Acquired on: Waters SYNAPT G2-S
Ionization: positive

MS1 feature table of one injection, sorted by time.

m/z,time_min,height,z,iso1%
232.986,7.41,2.5e2,-,-
419.203,7.46,5.5e2,-,-
217.120,7.46,2.3e2,-,-
299.201,7.46,2.3e2,-,-
116.971,7.46,1.9e2,-,-
154.968,7.46,1.5e2,-,-
230.247,7.54,3.4e2,-,-
229.154,7.54,1.3e2,-,-
227.127,7.54,1.2e2,-,-
125.973,7.68,2.1e2,-,-
282.222,7.68,2.0e2,-,-
140.093,7.73,2.5e2,-,-
184.887,7.81,4.4e2,-,-
287.097,7.81,3.0e2,-,-
129.053,7.81,1.2e2,-,-
191.179,7.87,2.4e2,-,-
112.967,7.87,2.3e2,-,-
226.160,7.87,1.2e2,-,-
239.162,7.92,7.6e2,-,-
119.958,7.92,1.8e2,-,-
140.962,8.00,4.4e2,-,-
172.152,8.00,1.6e2,-,-
307.188,8.06,6.9e2,-,-
253.142,8.06,4.2e2,-,-
249.182,8.06,2.0e2,-,-
110.061,8.06,1.5e2,-,-
126.077,8.06,1.3e2,-,-
102.955,8.12,4.2e2,-,-
125.071,8.12,1.6e2,-,-
140.996,8.17,6.1e2,-,-
132.057,8.17,3.0e2,-,-
137.071,8.17,2.0e2,-,-
261.130,8.17,1.4e2,-,-
299.185,8.17,1.0e2,-,-
100.014,8.23,3.8e2,-,-
147.951,8.23,1.7e2,-,-
140.976,8.23,1.6e2,-,-
466.298,8.23,1.3e2,-,-
286.310,8.30,4.1e2,-,-
101.011,8.30,3.0e2,-,-
259.168,8.30,2.2e2,-,-
116.973,8.34,2.6e2,-,-
184.986,8.34,2.3e2,-,-
245.880,8.34,2.2e2,-,-
133.930,8.34,1.7e2,-,-
158.096,8.34,9.6e1,-,-
133.975,8.37,5.1e2,-,-
108.082,8.37,9.3e1,-,-
143.959,8.45,1.0e3,-,-
138.979,8.45,2.6e2,-,-
101.510,8.45,2.2e2,-,-
121.102,8.45,1.5e2,-,-
365.229,8.45,1.4e2,-,-
243.135,8.51,3.9e2,-,-
263.197,8.51,2.4e2,-,-
230.143,8.51,1.8e2,-,-
245.102,8.51,1.7e2,-,-
101.964,8.53,4.0e2,-,-
142.984,8.53,2.1e2,-,-
123.055,8.53,1.8e2,-,-
125.969,8.53,1.5e2,-,-
117.960,8.58,8.1e2,-,-
335.217,8.58,4.2e2,-,-
243.884,8.58,4.0e2,-,-
165.991,8.58,3.8e2,-,-
182.962,8.58,3.1e2,-,-
332.334,8.58,3.0e2,-,-
241.216,8.58,2.3e2,-,-
105.034,8.63,5.5e2,-,-
215.889,8.63,3.8e2,-,-
164.081,8.63,1.9e2,-,-
201.074,8.63,1.9e2,-,-
269.209,8.69,1.1e3,-,-
173.078,8.69,6.7e2,-,-
142.991,8.69,2.8e2,-,-
101.957,8.69,2.2e2,-,-
100.510,8.77,1.1e3,-,-
174.090,8.77,8.0e2,-,-
277.213,8.77,7.4e2,-,-
143.981,8.82,2.9e2,-,-
138.981,8.82,2.7e2,-,-
239.086,8.82,2.0e2,-,-
104.954,8.82,1.5e2,-,-
140.993,8.88,4.9e2,-,-
126.960,8.88,4.4e2,-,-
124.965,8.94,1.2e3,-,-
385.178,8.94,2.2e2,-,-
509.385,8.94,2.0e2,-,-
283.224,9.00,8.6e2,-,-
327.249,9.00,6.3e2,-,-
282.219,9.00,2.5e2,-,-
550.430,9.08,8.5e2,1,42
329.188,9.08,3.5e2,-,-
227.126,9.08,3.0e2,-,-
239.088,9.08,1.6e2,-,-
309.203,9.13,6.5e2,-,-
317.124,9.13,4.2e2,-,-
321.240,9.13,2.5e2,-,-
135.970,9.13,1.9e2,-,-
137.966,9.13,1.9e2,-,-
108.068,9.21,4.2e2,-,-
350.265,9.21,2.7e2,-,-
305.243,9.27,4.2e2,-,-
140.068,9.27,2.5e2,-,-
282.226,9.27,2.1e2,-,-
145.104,9.27,2.1e2,-,-
138.091,9.27,1.7e2,-,-
151.097,9.35,8.3e2,-,-
622.468,9.35,2.9e2,-,-
139.098,9.35,2.8e2,-,-
375.215,9.40,4.4e2,-,-
230.141,9.40,2.9e2,-,-
377.324,9.46,2.1e2,-,-
427.303,9.54,9.6e2,-,-
383.275,9.54,4.4e2,-,-
220.110,9.54,2.6e2,-,-
255.120,9.54,2.3e2,-,-
122.060,9.54,2.0e2,-,-
333.300,9.54,1.9e2,-,-
100.076,9.54,1.8e2,-,-
149.107,9.54,1.7e2,-,-
232.169,9.54,1.6e2,-,-
487.356,9.60,8.0e2,-,-
443.332,9.60,6.2e2,-,-
121.040,9.60,4.3e2,-,-
136.111,9.60,3.8e2,-,-
313.235,9.60,3.8e2,-,-
482.403,9.60,3.8e2,-,-
358.746,9.60,3.4e2,-,-
231.123,9.60,3.3e2,-,-
282.279,9.68,8.9e2,-,-
609.358,9.68,6.2e2,-,-
138.055,9.68,3.9e2,-,-
362.761,9.68,3.3e2,-,-
515.390,9.68,3.0e2,-,-
333.276,9.68,2.3e2,-,-
595.344,9.68,2.1e2,-,-
172.152,9.68,2.0e2,-,-
663.447,9.68,1.9e2,-,-
230.145,9.73,7.0e2,-,-
388.850,9.73,2.7e2,-,-
462.688,9.73,2.3e2,-,-
137.071,9.73,2.1e2,-,-
120.081,9.73,1.9e2,-,-
284.814,9.81,9.1e2,1,24
341.267,9.81,6.8e2,-,-
762.573,9.81,3.8e2,-,-
310.835,9.81,2.9e2,-,-
285.131,9.81,2.0e2,-,-
329.193,9.81,1.7e2,-,-
114.066,9.87,6.4e2,-,-
194.118,9.87,5.1e2,-,-
258.822,9.87,4.2e2,-,-
185.115,9.87,3.3e2,-,-
766.651,9.87,3.1e2,-,-
114.092,9.87,3.0e2,-,-
274.168,9.87,2.7e2,-,-
467.371,9.87,2.3e2,-,-
530.843,9.87,2.3e2,-,-
174.102,9.87,1.9e2,-,-
320.863,9.93,6.6e2,-,-
300.789,9.93,5.9e2,-,-
162.906,9.93,4.8e2,-,-
177.114,9.93,4.7e2,-,-
797.620,9.93,3.3e2,-,-
346.789,9.93,2.5e2,-,-
118.066,9.93,2.4e2,-,-
121.076,9.93,1.8e2,-,-
745.591,10.01,9.3e2,1,66
343.131,10.01,4.8e2,-,-
242.848,10.01,3.8e2,-,-
150.128,10.01,3.0e2,-,-
122.071,10.01,2.6e2,-,-
178.135,10.01,2.5e2,-,-
190.902,10.01,2.4e2,-,-
140.083,10.01,2.4e2,-,-
175.096,10.01,2.1e2,-,-
747.567,10.01,2.0e2,-,-
199.181,10.07,1.2e3,-,-
740.637,10.07,4.5e2,-,-
771.615,10.07,4.0e2,-,-
195.122,10.07,3.7e2,-,-
180.112,10.07,3.5e2,-,-
139.098,10.07,3.3e2,-,-
160.097,10.07,3.3e2,-,-
185.889,10.07,3.0e2,-,-
156.078,10.07,2.9e2,-,-
140.093,10.07,2.5e2,-,-
153.113,10.07,2.3e2,-,-
179.117,10.07,1.7e2,-,-
551.503,10.07,1.6e2,-,-
252.876,10.15,1.1e3,-,-
327.099,10.15,1.1e3,-,-
216.836,10.15,8.4e2,-,-
385.177,10.15,5.8e2,-,-
384.748,10.15,4.2e2,-,-
691.515,10.15,3.9e2,-,-
206.876,10.15,3.5e2,-,-
201.862,10.15,3.4e2,-,-
691.499,10.15,3.0e2,-,-
